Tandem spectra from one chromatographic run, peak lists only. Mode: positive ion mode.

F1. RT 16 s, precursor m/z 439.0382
381.0802; 11%,
367.1120; 2%,
366.1096; 12%,
365.1052; 100%,
150.9781; 4%,
135.0027; 5%,
98.9197; 6%,
96.9222; 17%

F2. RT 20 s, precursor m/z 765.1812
425.0605; 5%,
424.0681; 3%,
423.0645; 18%,
367.1102; 3%,
366.1093; 13%,
365.1057; 100%

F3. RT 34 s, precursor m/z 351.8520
268.1312; 8%,
262.0995; 6%,
240.1307; 10%,
240.0984; 11%,
230.1141; 6%,
223.1063; 8%,
195.0765; 7%,
185.0588; 6%,
173.1257; 6%,
167.0832; 8%,
139.0853; 6%,
136.0763; 87%,
130.1068; 11%,
130.0510; 11%,
129.1025; 100%,
129.0650; 9%,
119.0499; 12%,
110.0726; 6%,
104.0542; 7%,
86.0962; 17%,
84.0831; 41%,
84.0463; 8%

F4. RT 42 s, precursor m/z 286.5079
258.1538; 3%,
240.1382; 3%,
226.1547; 4%,
210.1614; 4%,
195.1144; 3%,
183.1487; 7%,
168.1017; 4%,
142.1228; 4%,
138.1280; 4%,
136.0781; 6%,
130.1047; 9%,
129.1024; 100%,
120.0664; 5%,
119.0501; 4%,
112.0787; 3%,
110.0718; 6%,
102.0536; 4%,
85.0861; 3%,
84.0826; 33%,
84.0458; 4%,
72.0832; 13%,
70.0673; 12%

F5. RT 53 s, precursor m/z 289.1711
226.1560; 3%,
215.1397; 32%,
169.1293; 4%,
158.1012; 3%,
157.1000; 4%,
155.1195; 3%,
147.1125; 5%,
147.0397; 4%,
137.0804; 10%,
136.0758; 100%,
130.1034; 7%,
129.1026; 53%,
120.0555; 4%,
119.0502; 23%,
118.0642; 5%,
112.0760; 3%,
107.0488; 3%,
92.0600; 4%,
91.0561; 20%,
85.0849; 3%,
84.0810; 16%,
70.0670; 9%

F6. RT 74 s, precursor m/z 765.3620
765.3604; 99%,
747.3469; 27%,
646.3064; 32%,
628.2934; 28%,
499.2519; 29%,
494.2063; 27%,
430.2311; 38%,
428.1755; 30%,
412.2192; 100%,
394.2088; 27%,
359.1931; 49%,
341.1810; 62%,
336.1428; 29%,
318.1308; 36%,
317.1419; 27%,
299.1331; 38%,
272.1607; 77%,
217.0842; 38%,
212.1038; 36%,
201.1227; 87%,
173.1279; 83%,
159.0775; 28%

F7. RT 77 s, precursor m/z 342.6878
251.1508; 9%,
240.1170; 8%,
239.1142; 82%,
223.1562; 31%,
222.0873; 28%,
221.1031; 15%,
211.1196; 23%,
195.0876; 38%,
193.1097; 14%,
178.1333; 13%,
178.0613; 8%,
173.1291; 58%,
167.0930; 56%,
166.0990; 9%,
166.0607; 24%,
150.0645; 8%,
138.0677; 14%,
128.1076; 18%,
122.0718; 21%,
111.0743; 7%,
110.0721; 100%,
86.0979; 39%

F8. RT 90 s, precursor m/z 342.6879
251.1504; 8%,
240.1179; 9%,
239.1136; 73%,
223.1555; 29%,
222.0878; 21%,
221.1034; 11%,
211.1189; 21%,
195.0875; 39%,
193.1081; 10%,
178.1343; 17%,
178.0615; 6%,
173.1286; 59%,
167.0934; 43%,
166.0982; 10%,
166.0613; 21%,
150.0661; 9%,
138.0660; 10%,
133.0613; 8%,
128.1072; 15%,
122.0717; 24%,
110.0721; 100%,
86.0981; 38%

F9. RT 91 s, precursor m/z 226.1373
216.1015; 10%,
198.0917; 5%,
188.1065; 29%,
186.0910; 18%,
172.0766; 6%,
157.1079; 9%,
146.0605; 13%,
138.0778; 4%,
137.0779; 7%,
136.0761; 100%,
135.0667; 30%,
134.0594; 27%,
124.0839; 6%,
121.0625; 10%,
119.0514; 37%,
113.0720; 7%,
112.0855; 10%,
107.0491; 12%,
98.0586; 11%,
91.0554; 31%,
86.0994; 26%,
70.0670; 29%

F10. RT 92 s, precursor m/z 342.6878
251.1510; 9%,
240.1165; 8%,
239.1142; 78%,
223.1558; 26%,
222.0878; 27%,
221.1039; 14%,
211.1191; 23%,
204.0777; 8%,
195.0878; 37%,
193.1089; 15%,
178.1338; 16%,
173.1284; 63%,
167.0930; 51%,
166.0978; 14%,
166.0619; 22%,
150.0674; 11%,
138.0659; 12%,
133.0606; 7%,
128.1072; 14%,
122.0720; 23%,
110.0719; 100%,
86.0976; 32%

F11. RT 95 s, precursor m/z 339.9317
251.1509; 9%,
240.1165; 6%,
239.1137; 74%,
223.1556; 28%,
222.0880; 20%,
221.1029; 14%,
211.1191; 20%,
204.0745; 8%,
195.0882; 34%,
193.1093; 12%,
178.1346; 17%,
173.1286; 53%,
167.0923; 44%,
166.0983; 11%,
166.0616; 20%,
150.0664; 9%,
138.0671; 10%,
133.0597; 6%,
128.1077; 17%,
122.0721; 19%,
110.0721; 100%,
86.0975; 39%

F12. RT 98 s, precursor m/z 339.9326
334.1852; 7%,
239.1137; 58%,
223.1547; 25%,
222.0871; 19%,
221.1044; 14%,
211.1189; 22%,
195.0876; 39%,
193.1083; 9%,
178.1348; 19%,
178.0608; 9%,
173.1290; 52%,
167.0937; 43%,
166.0982; 13%,
166.0625; 21%,
150.0652; 10%,
148.0851; 7%,
138.0657; 11%,
133.0591; 9%,
128.1067; 11%,
122.0719; 17%,
110.0721; 100%,
86.0977; 28%

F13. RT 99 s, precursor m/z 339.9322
251.1558; 6%,
240.1170; 9%,
239.1142; 67%,
223.1550; 26%,
222.0893; 19%,
221.1036; 12%,
211.1198; 24%,
195.0892; 30%,
193.1097; 13%,
178.1342; 21%,
176.0814; 6%,
173.1285; 36%,
167.0921; 35%,
166.0605; 24%,
150.0648; 8%,
148.0867; 7%,
138.0652; 8%,
133.0589; 7%,
128.1065; 18%,
122.0713; 17%,
110.0720; 100%,
86.0983; 44%

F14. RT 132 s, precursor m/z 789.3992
789.3967; 39%,
574.2916; 21%,
573.2856; 76%,
556.2730; 12%,
555.2769; 50%,
546.3019; 12%,
545.2894; 14%,
460.2046; 13%,
444.2440; 15%,
442.1927; 20%,
426.2350; 30%,
373.2083; 13%,
359.1564; 33%,
355.2003; 14%,
331.1609; 15%,
288.1220; 17%,
286.1763; 22%,
217.1196; 100%,
215.1370; 37%,
212.1023; 13%,
201.0906; 10%,
187.1448; 32%

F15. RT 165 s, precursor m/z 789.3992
789.3974; 48%,
574.2900; 24%,
573.2877; 87%,
556.2786; 17%,
555.2781; 48%,
545.2939; 16%,
460.2048; 17%,
444.2445; 25%,
442.1937; 20%,
426.2346; 39%,
373.2089; 18%,
359.1566; 32%,
355.1976; 22%,
346.1593; 16%,
331.1622; 13%,
288.1186; 16%,
286.1758; 33%,
218.1205; 13%,
217.1185; 100%,
215.1389; 43%,
212.1029; 14%,
187.1449; 38%

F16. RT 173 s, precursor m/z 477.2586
460.2599; 6%,
459.2575; 16%,
385.1891; 6%,
362.2018; 8%,
284.1366; 8%,
260.1419; 7%,
256.1432; 18%,
234.1100; 9%,
226.1550; 42%,
215.1380; 15%,
208.1091; 6%,
197.1301; 7%,
183.1133; 7%,
181.0954; 6%,
159.0924; 18%,
155.1190; 7%,
133.0620; 13%,
130.1066; 11%,
130.0655; 23%,
129.1027; 100%,
127.0870; 8%,
84.0819; 33%

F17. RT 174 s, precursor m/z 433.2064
392.1987; 6%,
391.1929; 29%,
338.1811; 10%,
326.6608; 8%,
326.1582; 18%,
321.1560; 22%,
304.1605; 6%,
269.1253; 7%,
217.0825; 10%,
215.1386; 9%,
189.0875; 13%,
188.1107; 10%,
187.1082; 100%,
185.0926; 7%,
175.1201; 12%,
169.0994; 7%,
157.0982; 10%,
142.0866; 37%,
136.0767; 9%,
129.1033; 12%,
127.0864; 10%,
70.0670; 14%

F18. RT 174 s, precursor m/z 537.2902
520.3192; 8%,
519.3138; 21%,
499.7965; 8%,
491.3161; 13%,
491.2824; 18%,
490.7798; 17%,
477.2819; 14%,
476.7834; 24%,
468.2668; 8%,
422.2476; 8%,
382.2607; 8%,
332.1476; 11%,
252.1087; 9%,
251.1581; 11%,
246.1637; 8%,
246.1157; 14%,
245.1131; 100%,
231.1229; 12%,
185.0920; 8%,
183.1498; 12%,
110.0714; 32%,
70.0669; 15%

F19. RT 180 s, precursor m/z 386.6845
380.2139; 9%,
379.2090; 33%,
275.1553; 6%,
245.1422; 10%,
244.1402; 56%,
228.1153; 7%,
227.1134; 100%,
209.1031; 21%,
185.0941; 13%,
182.0786; 7%,
165.0536; 16%,
157.0991; 8%,
149.0128; 7%,
137.0799; 8%,
136.0755; 71%,
129.1031; 18%,
123.0446; 11%,
119.0494; 10%,
110.0716; 8%,
91.0547; 6%,
84.0820; 6%,
70.0670; 10%

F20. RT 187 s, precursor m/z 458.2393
440.2480; 6%,
345.1738; 14%,
327.1629; 8%,
286.1371; 6%,
240.1325; 5%,
231.1145; 7%,
230.1119; 60%,
229.1155; 11%,
216.1326; 19%,
213.0853; 8%,
209.0907; 6%,
202.1249; 11%,
201.1220; 100%,
184.0965; 5%,
183.1117; 7%,
181.0961; 6%,
156.1013; 11%,
141.1014; 9%,
133.0606; 13%,
129.1015; 36%,
86.0967; 21%,
84.0813; 5%

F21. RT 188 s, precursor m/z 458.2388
440.2462; 5%,
345.1741; 13%,
327.1631; 7%,
286.1375; 6%,
240.1319; 6%,
231.1137; 7%,
230.1116; 58%,
229.1161; 9%,
216.1326; 21%,
213.0856; 8%,
209.0905; 7%,
202.1249; 11%,
201.1217; 100%,
184.0960; 5%,
183.1114; 8%,
181.0957; 7%,
156.1009; 13%,
141.1012; 10%,
133.0599; 13%,
129.1013; 35%,
86.0968; 22%,
84.0814; 5%

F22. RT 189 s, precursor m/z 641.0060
626.3569; 5%,
625.8590; 7%,
584.3129; 4%,
583.8161; 8%,
583.3147; 11%,
555.3058; 5%,
554.8047; 8%,
519.3094; 7%,
499.2878; 5%,
491.3108; 4%,
491.2763; 5%,
490.7776; 8%,
477.2808; 5%,
476.7771; 8%,
254.1581; 3%,
231.1155; 13%,
230.1115; 100%,
227.1002; 7%,
213.0850; 14%,
133.0599; 7%,
110.0714; 6%,
70.0664; 6%

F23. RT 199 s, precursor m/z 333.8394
323.1322; 3%,
310.1734; 3%,
244.1268; 3%,
226.1156; 9%,
209.0893; 5%,
200.1369; 4%,
185.0540; 6%,
182.0798; 3%,
165.0531; 7%,
139.0853; 3%,
136.0746; 23%,
130.1039; 6%,
129.1012; 77%,
123.0429; 5%,
121.0828; 9%,
120.0799; 100%,
119.0486; 5%,
103.0538; 20%,
91.0540; 3%,
88.0397; 3%,
86.0967; 3%,
84.0811; 27%

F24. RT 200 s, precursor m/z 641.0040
626.3604; 5%,
625.8561; 5%,
584.3138; 4%,
583.8160; 7%,
583.3115; 11%,
555.3014; 8%,
554.8022; 8%,
519.3070; 9%,
499.2899; 7%,
491.2751; 6%,
490.7758; 10%,
477.2800; 4%,
476.7749; 8%,
252.1042; 5%,
231.1145; 15%,
230.1104; 100%,
227.0979; 7%,
213.0842; 15%,
199.1044; 4%,
133.0585; 9%,
110.0707; 6%,
70.0665; 3%

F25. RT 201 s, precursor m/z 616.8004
602.3223; 8%,
533.3021; 10%,
514.2808; 8%,
505.3074; 8%,
408.6900; 6%,
397.1608; 30%,
391.1682; 16%,
360.1641; 8%,
323.1678; 33%,
305.1528; 9%,
304.1469; 23%,
298.1725; 13%,
286.1358; 9%,
269.1037; 29%,
226.1163; 12%,
218.1189; 11%,
217.1159; 100%,
211.1420; 7%,
185.0901; 10%,
183.1472; 10%,
157.0956; 8%,
70.0663; 8%

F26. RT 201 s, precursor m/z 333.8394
310.1707; 3%,
244.1282; 3%,
226.1165; 6%,
209.0886; 7%,
185.0540; 6%,
182.0775; 4%,
165.0521; 8%,
142.1215; 7%,
139.0860; 3%,
137.0781; 3%,
136.0738; 20%,
130.1037; 7%,
129.1010; 77%,
123.0426; 3%,
121.0834; 8%,
120.0800; 100%,
119.0480; 3%,
103.0538; 17%,
91.0549; 3%,
88.0399; 4%,
86.0965; 4%,
84.0815; 24%

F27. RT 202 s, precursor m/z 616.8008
602.3226; 7%,
533.3022; 10%,
505.3076; 8%,
398.1642; 6%,
397.1609; 30%,
391.1688; 16%,
360.1642; 8%,
324.1708; 6%,
323.1679; 34%,
305.1526; 9%,
304.1470; 22%,
298.1730; 13%,
286.1361; 8%,
269.1039; 30%,
226.1161; 12%,
218.1190; 11%,
217.1160; 100%,
211.1421; 7%,
185.0898; 11%,
183.1474; 11%,
157.0960; 10%,
70.0663; 9%

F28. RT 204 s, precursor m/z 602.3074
498.2502; 6%,
471.2154; 13%,
385.1669; 7%,
375.1833; 19%,
367.1577; 8%,
358.1574; 8%,
357.1731; 9%,
342.1736; 19%,
339.1628; 8%,
325.1474; 6%,
308.1207; 6%,
244.0899; 43%,
243.1311; 11%,
228.1320; 42%,
226.0797; 9%,
216.0956; 26%,
201.1401; 11%,
200.1373; 100%,
183.1111; 14%,
155.1167; 14%,
141.1008; 9%,
86.0965; 8%

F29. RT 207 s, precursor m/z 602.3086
600.3086; 19%,
599.8081; 10%,
599.3101; 16%,
471.2127; 11%,
403.2162; 11%,
375.1849; 16%,
358.1600; 9%,
342.1734; 16%,
244.0908; 35%,
243.1310; 12%,
235.1153; 13%,
228.1317; 45%,
216.0949; 23%,
211.1103; 9%,
207.1205; 11%,
201.1396; 11%,
200.1379; 100%,
183.1112; 13%,
155.1167; 17%,
141.1015; 10%,
110.0718; 10%,
86.0973; 14%

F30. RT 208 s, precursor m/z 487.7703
407.1898; 12%,
404.2252; 6%,
390.1620; 11%,
387.1998; 4%,
293.1119; 6%,
292.1267; 15%,
247.1050; 4%,
240.1312; 6%,
239.1476; 6%,
226.1165; 10%,
198.1220; 5%,
182.0806; 6%,
181.0957; 15%,
165.0533; 6%,
147.0435; 10%,
137.0777; 9%,
136.0748; 100%,
129.1012; 17%,
120.0801; 6%,
119.0484; 8%,
115.0859; 4%,
91.0543; 4%

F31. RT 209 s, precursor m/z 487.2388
407.1900; 12%,
404.2256; 6%,
390.1641; 11%,
387.2007; 4%,
293.1127; 6%,
292.1272; 12%,
247.1053; 4%,
240.1329; 7%,
239.1484; 6%,
226.1172; 12%,
198.1229; 4%,
182.0809; 6%,
181.0961; 13%,
165.0539; 5%,
147.0432; 10%,
137.0781; 11%,
136.0750; 100%,
129.1018; 13%,
120.0806; 6%,
119.0490; 7%,
115.0862; 4%,
91.0551; 4%

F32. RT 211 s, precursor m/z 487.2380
407.1887; 11%,
404.2265; 5%,
390.1620; 10%,
387.1990; 4%,
293.1118; 7%,
292.1255; 13%,
247.1061; 4%,
240.1321; 8%,
239.1483; 7%,
226.1160; 13%,
198.1226; 5%,
182.0807; 8%,
181.0957; 14%,
165.0539; 5%,
147.0426; 10%,
137.0773; 9%,
136.0747; 100%,
129.1015; 13%,
120.0801; 6%,
119.0486; 9%,
115.0857; 4%,
91.0536; 4%

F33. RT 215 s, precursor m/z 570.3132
358.2096; 21%,
357.2070; 100%,
341.1834; 3%,
340.1808; 18%,
299.1335; 4%,
260.1558; 20%,
244.1285; 5%,
243.1301; 21%,
242.1456; 22%,
227.1173; 7%,
226.1145; 57%,
214.1150; 6%,
198.1204; 20%,
197.1250; 5%,
187.1232; 3%,
186.1206; 30%,
169.0943; 6%,
141.0999; 6%,
136.0734; 18%,
127.0846; 3%,
115.0849; 9%,
70.0658; 5%

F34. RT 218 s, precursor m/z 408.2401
296.1613; 3%,
295.1579; 14%,
227.1696; 8%,
200.1796; 7%,
199.1761; 62%,
182.0773; 20%,
165.0512; 16%,
158.0968; 2%,
136.0726; 25%,
129.0991; 5%,
123.0410; 3%,
87.0987; 6%,
86.0956; 100%

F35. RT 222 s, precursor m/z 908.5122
908.5125; 100%,
853.4927; 9%,
788.4594; 7%,
787.9578; 19%,
787.4554; 35%,
786.9550; 36%,
740.4096; 9%,
738.4249; 9%,
737.9245; 23%,
737.4227; 26%,
524.3050; 17%,
425.2396; 9%,
354.2037; 19%,
343.1889; 8%,
245.1267; 12%,
244.1223; 90%,
226.1483; 11%,
226.1114; 12%,
201.1180; 11%,
173.1238; 10%,
147.0730; 10%,
129.0990; 8%

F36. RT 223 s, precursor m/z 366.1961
254.1163; 4%,
253.1139; 36%,
235.1037; 7%,
217.0924; 2%,
207.1086; 25%,
201.1192; 6%,
173.1259; 22%,
172.0709; 3%,
167.0863; 9%,
166.0838; 100%,
162.0890; 3%,
155.1147; 4%,
149.0571; 4%,
144.0786; 2%,
128.1042; 3%,
125.1054; 4%,
121.0810; 6%,
120.0791; 70%,
87.0992; 2%,
86.0962; 45%

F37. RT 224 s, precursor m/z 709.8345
709.8354; 8%,
620.3265; 10%,
583.2346; 19%,
533.2994; 8%,
514.2781; 14%,
502.2264; 7%,
472.2071; 8%,
455.1790; 19%,
453.1998; 10%,
323.1650; 16%,
304.1441; 34%,
298.1715; 14%,
286.1369; 9%,
266.1206; 13%,
226.1141; 10%,
218.1175; 10%,
217.1146; 100%,
211.1411; 9%,
185.0887; 15%,
183.1467; 9%,
157.0955; 9%,
70.0659; 8%

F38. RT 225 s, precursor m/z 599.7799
552.3410; 7%,
493.7361; 11%,
493.2356; 39%,
492.7339; 62%,
470.2277; 11%,
453.2009; 9%,
360.1941; 7%,
359.6913; 14%,
356.1500; 10%,
303.1488; 9%,
244.1252; 9%,
239.0978; 11%,
215.0985; 8%,
188.1076; 10%,
187.1046; 100%,
182.0777; 17%,
169.1304; 7%,
157.0951; 8%,
142.0841; 14%,
136.0731; 15%,
127.0847; 7%,
70.0658; 8%

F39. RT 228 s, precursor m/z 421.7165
403.1920; 36%,
385.1800; 15%,
359.1641; 12%,
346.1710; 13%,
328.1616; 10%,
306.1381; 16%,
302.1448; 7%,
288.1286; 13%,
256.1252; 13%,
245.1249; 41%,
231.1112; 17%,
230.1091; 100%,
218.1335; 13%,
217.1292; 88%,
213.0830; 35%,
183.1459; 29%,
155.0795; 27%,
138.1258; 7%,
133.0585; 16%,
127.0861; 13%,
120.0789; 28%,
70.0660; 47%

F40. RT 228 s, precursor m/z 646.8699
635.4197; 4%,
634.4171; 10%,
535.3505; 2%,
438.2996; 5%,
416.2066; 2%,
398.1966; 3%,
325.2181; 3%,
245.1277; 13%,
244.1248; 100%,
227.0985; 7%,
226.1511; 14%,
216.0945; 3%,
201.1200; 7%,
173.1257; 11%,
147.0740; 23%,
130.0478; 4%,
129.1002; 3%,
70.0658; 3%

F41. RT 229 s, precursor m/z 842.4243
842.4240; 100%,
825.4021; 5%,
614.3267; 22%,
613.3231; 53%,
598.3090; 9%,
595.3137; 8%,
586.3318; 10%,
585.3286; 33%,
500.2425; 12%,
497.2622; 9%,
440.2437; 7%,
403.1906; 17%,
369.2061; 11%,
346.1697; 14%,
341.2116; 17%,
256.1253; 7%,
245.1246; 10%,
244.1247; 8%,
231.1126; 6%,
230.1096; 56%,
217.1295; 7%,
183.1452; 9%

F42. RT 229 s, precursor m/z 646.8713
635.4221; 4%,
634.4181; 9%,
535.3511; 2%,
438.3006; 5%,
416.2070; 2%,
398.1973; 3%,
325.2186; 4%,
245.1281; 13%,
244.1253; 100%,
227.0992; 7%,
226.1514; 16%,
216.0945; 3%,
201.1201; 8%,
173.1259; 12%,
147.0743; 25%,
130.0482; 4%,
129.1003; 3%,
70.0658; 3%

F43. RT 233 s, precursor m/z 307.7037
261.1907; 3%,
260.1865; 14%,
243.1597; 10%,
225.1462; 5%,
224.1303; 18%,
214.1512; 4%,
199.1737; 3%,
197.1216; 22%,
196.1360; 58%,
152.1015; 11%,
147.1065; 10%,
136.0678; 5%,
135.1122; 4%,
130.1008; 6%,
130.0851; 6%,
129.0976; 100%,
129.0610; 6%,
101.0679; 4%,
86.0940; 37%,
84.0791; 52%,
84.0425; 25%,
83.0578; 10%

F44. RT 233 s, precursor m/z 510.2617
497.2278; 30%,
477.7410; 18%,
439.7453; 17%,
412.2318; 36%,
339.1902; 18%,
245.1034; 19%,
244.1570; 23%,
243.1271; 19%,
237.1166; 27%,
226.1091; 39%,
211.1340; 18%,
199.1345; 18%,
183.1427; 49%,
174.1288; 21%,
171.1433; 23%,
166.0807; 61%,
129.0969; 56%,
120.0769; 100%,
101.0679; 20%,
84.0785; 24%,
84.0417; 25%,
70.0640; 18%

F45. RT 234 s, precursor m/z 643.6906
525.2961; 24%,
524.2941; 72%,
438.2859; 16%,
426.2320; 18%,
425.2302; 52%,
395.1730; 14%,
384.7073; 14%,
384.2053; 35%,
356.1776; 17%,
354.1966; 41%,
296.1825; 16%,
245.1203; 14%,
244.1175; 100%,
226.1444; 42%,
226.1081; 46%,
201.1138; 31%,
198.1145; 14%,
173.1205; 28%,
169.1257; 17%,
147.0694; 25%,
129.0966; 21%,
86.0934; 30%

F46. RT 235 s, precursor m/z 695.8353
692.3362; 5%,
641.3160; 5%,
640.8140; 7%,
396.2041; 5%,
359.1381; 4%,
316.1536; 8%,
311.1561; 4%,
282.1677; 6%,
244.1167; 5%,
218.1104; 11%,
217.1078; 100%,
216.0868; 6%,
203.0755; 28%,
199.0985; 7%,
198.0779; 6%,
187.1356; 4%,
175.0819; 12%,
169.0892; 10%,
159.0685; 5%,
141.0954; 5%,
86.0935; 15%,
70.0638; 7%

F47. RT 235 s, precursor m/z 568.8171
553.3152; 8%,
469.2319; 15%,
468.2290; 56%,
462.7671; 23%,
462.2655; 39%,
440.2357; 8%,
371.1794; 11%,
356.2061; 8%,
339.1910; 30%,
245.1602; 8%,
244.1570; 56%,
243.1262; 14%,
226.1109; 59%,
214.1113; 11%,
198.1172; 14%,
187.1201; 10%,
186.1174; 100%,
169.0915; 23%,
147.1083; 11%,
141.0974; 27%,
127.0825; 15%,
115.0833; 8%

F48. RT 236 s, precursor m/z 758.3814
758.3807; 13%,
561.2542; 4%,
560.2513; 13%,
515.2875; 2%,
514.2845; 8%,
490.2202; 10%,
489.2169; 36%,
486.2910; 5%,
392.1682; 9%,
367.2220; 7%,
316.1544; 8%,
296.1501; 4%,
288.1608; 4%,
270.1716; 8%,
246.1085; 12%,
245.1052; 100%,
217.1260; 15%,
199.1373; 11%,
186.1173; 2%,
171.1434; 5%,
169.0916; 7%,
120.0771; 2%

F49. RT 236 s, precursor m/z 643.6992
525.3019; 17%,
524.3014; 60%,
425.2350; 38%,
384.2105; 24%,
358.2047; 28%,
357.2004; 86%,
354.2013; 36%,
256.1562; 40%,
244.1204; 100%,
243.1290; 20%,
226.1474; 40%,
226.1105; 82%,
201.1166; 26%,
198.1176; 29%,
186.1176; 40%,
173.1218; 20%,
169.1272; 18%,
157.0918; 40%,
156.0701; 18%,
147.0709; 24%,
129.0970; 21%,
86.0942; 28%

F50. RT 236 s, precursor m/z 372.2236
260.1869; 24%,
243.1631; 15%,
242.1763; 10%,
240.0907; 13%,
224.1305; 5%,
214.1484; 8%,
197.1213; 15%,
196.1377; 7%,
195.0710; 6%,
167.0772; 5%,
147.1084; 7%,
147.0694; 8%,
136.0702; 13%,
130.1003; 9%,
130.0642; 6%,
129.0981; 100%,
129.0620; 41%,
102.0512; 18%,
101.0674; 6%,
86.0943; 28%,
84.0789; 33%,
84.0426; 33%

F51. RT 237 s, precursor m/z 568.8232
469.2367; 14%,
468.2342; 53%,
462.7725; 19%,
462.2709; 32%,
371.1832; 10%,
339.1947; 29%,
245.1626; 8%,
244.1597; 59%,
243.1290; 14%,
227.1167; 7%,
226.1489; 7%,
226.1132; 65%,
214.1138; 10%,
198.1193; 17%,
187.1212; 10%,
186.1194; 100%,
169.0933; 22%,
147.1093; 11%,
141.0988; 28%,
127.0839; 16%,
115.0840; 9%,
70.0655; 8%

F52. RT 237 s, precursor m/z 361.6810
316.1589; 5%,
244.1236; 10%,
243.1271; 9%,
231.1094; 5%,
227.0974; 5%,
221.0866; 12%,
203.1160; 14%,
197.1254; 10%,
194.0954; 6%,
193.0931; 53%,
155.1138; 14%,
147.0727; 9%,
137.0765; 11%,
136.0730; 100%,
132.0987; 9%,
130.0476; 6%,
129.0635; 6%,
120.0782; 12%,
102.0545; 4%,
86.0953; 22%,
84.0436; 14%,
70.0641; 4%

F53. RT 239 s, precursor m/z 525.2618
473.2079; 2%,
426.1950; 4%,
264.1371; 18%,
263.1345; 100%,
236.1431; 3%,
235.1399; 14%,
217.1307; 2%,
215.1348; 4%,
166.0833; 4%,
137.0769; 4%,
136.0734; 39%,
120.0786; 2%,
70.0658; 7%

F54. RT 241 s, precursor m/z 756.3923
756.3922; 19%,
528.2932; 11%,
527.2902; 35%,
510.2638; 5%,
499.2959; 8%,
415.2112; 23%,
414.2081; 90%,
397.1819; 8%,
380.1553; 3%,
352.1597; 3%,
344.1965; 4%,
343.1927; 20%,
341.2137; 6%,
316.1436; 19%,
315.1406; 100%,
298.1144; 15%,
287.1465; 7%,
231.1123; 6%,
230.1104; 54%,
228.1304; 4%,
204.1105; 11%,
159.0897; 26%

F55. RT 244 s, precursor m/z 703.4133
635.4232; 4%,
634.4197; 9%,
529.2902; 3%,
511.2811; 2%,
440.2453; 3%,
438.3015; 4%,
401.2351; 2%,
325.2185; 2%,
296.1933; 4%,
245.1288; 13%,
244.1258; 100%,
227.0994; 5%,
226.1518; 8%,
201.1207; 5%,
173.1264; 2%,
147.0744; 18%,
130.0483; 3%,
86.0966; 3%,
70.0660; 2%

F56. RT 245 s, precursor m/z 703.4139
635.4219; 3%,
634.4200; 9%,
535.3535; 2%,
529.2908; 3%,
511.2807; 2%,
440.2442; 2%,
438.3028; 4%,
401.2352; 2%,
325.2191; 3%,
296.1938; 4%,
245.1288; 14%,
244.1260; 100%,
227.0996; 6%,
226.1519; 10%,
201.1208; 5%,
173.1265; 3%,
147.0746; 21%,
130.0487; 3%,
129.1010; 2%,
86.0965; 3%,
70.0661; 2%

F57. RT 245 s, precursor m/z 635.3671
635.3661; 3%,
505.2781; 4%,
504.2737; 12%,
476.2811; 4%,
406.2123; 12%,
405.2076; 45%,
394.2299; 8%,
391.1920; 5%,
292.1250; 8%,
264.1334; 11%,
263.1352; 21%,
243.1494; 13%,
242.1465; 100%,
236.1455; 4%,
235.1406; 28%,
231.1673; 5%,
225.1207; 15%,
214.1528; 8%,
208.0945; 5%,
136.0742; 16%,
131.1165; 20%,
86.0966; 18%

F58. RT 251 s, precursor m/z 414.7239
340.2192; 12%,
270.1872; 4%,
269.1811; 14%,
266.1629; 4%,
265.1558; 4%,
245.1099; 13%,
241.1855; 15%,
231.1205; 6%,
226.1508; 5%,
220.1494; 4%,
219.1459; 15%,
169.0926; 5%,
166.0815; 4%,
143.1237; 9%,
142.1209; 100%,
136.0744; 7%,
129.0999; 17%,
124.1115; 4%,
121.0828; 9%,
120.0791; 64%,
110.0706; 6%,
70.0657; 11%

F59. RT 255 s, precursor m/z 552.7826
500.2443; 8%,
403.1927; 17%,
385.1835; 7%,
346.1728; 13%,
341.2147; 7%,
328.1613; 7%,
311.1699; 7%,
264.1215; 6%,
263.1365; 8%,
256.1259; 6%,
245.1249; 16%,
235.1411; 17%,
231.1135; 14%,
230.1104; 100%,
217.1308; 22%,
213.0848; 19%,
183.1474; 13%,
155.0789; 6%,
136.0744; 35%,
133.0593; 9%,
120.0796; 7%,
70.0662; 11%

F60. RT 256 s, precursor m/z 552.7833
500.2459; 8%,
403.1931; 16%,
385.1831; 6%,
359.1680; 4%,
346.1725; 12%,
341.2128; 5%,
328.1616; 7%,
263.1364; 7%,
256.1261; 7%,
245.1262; 16%,
240.1678; 4%,
235.1414; 16%,
231.1132; 13%,
230.1109; 100%,
217.1310; 22%,
213.0844; 18%,
183.1472; 12%,
155.0803; 7%,
136.0745; 34%,
133.0593; 9%,
120.0796; 5%,
70.0661; 11%

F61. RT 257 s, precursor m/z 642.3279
614.3288; 23%,
613.8267; 53%,
613.3252; 100%,
604.8184; 22%,
604.3200; 23%,
598.8209; 46%,
598.3199; 84%,
414.2104; 24%,
322.1827; 23%,
321.1766; 21%,
315.1418; 38%,
311.1931; 23%,
303.1675; 29%,
293.1828; 60%,
275.1728; 21%,
263.1725; 71%,
244.0904; 25%,
216.1206; 68%,
212.1257; 25%,
180.1002; 40%,
164.1060; 25%,
150.0898; 33%

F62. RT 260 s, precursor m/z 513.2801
486.2639; 8%,
472.2867; 20%,
456.2634; 12%,
455.2608; 44%,
428.2698; 7%,
427.2651; 24%,
358.2101; 14%,
355.1573; 7%,
343.1806; 12%,
342.1761; 47%,
246.1163; 15%,
245.1117; 100%,
217.1312; 33%,
209.0898; 12%,
199.1425; 8%,
195.1099; 20%,
171.1474; 31%,
167.1147; 7%,
148.0596; 6%,
126.0536; 10%,
120.0798; 27%,
70.0658; 13%

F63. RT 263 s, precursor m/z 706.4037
706.4033; 14%,
576.2944; 11%,
527.2758; 10%,
461.2705; 13%,
446.2563; 18%,
374.2400; 24%,
333.1729; 22%,
323.1678; 10%,
316.1460; 29%,
315.1656; 10%,
298.1352; 7%,
270.1412; 12%,
262.1607; 19%,
261.1570; 91%,
246.1420; 23%,
234.1642; 16%,
233.1619; 100%,
229.1151; 8%,
202.0803; 21%,
201.1208; 12%,
120.0797; 27%,
86.0966; 18%

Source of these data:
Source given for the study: food metagenome
MS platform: maXis
Study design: Grain, plant, animal-feed and complex food samples from the Global FoodOmics project were profiled by untargeted LC-MS/MS. The design is a survey of many different foods with no intervention.
Sample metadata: material: Cheese_goat_soft_not_bloomy; food description: herbed goat cheese; method: C18 RP-UHPLC, positive mode LC-MS/MS, Bruker maXis Impact; extract: ethanol
Project: GFOP - Food - Plate22 grain complex
MassIVE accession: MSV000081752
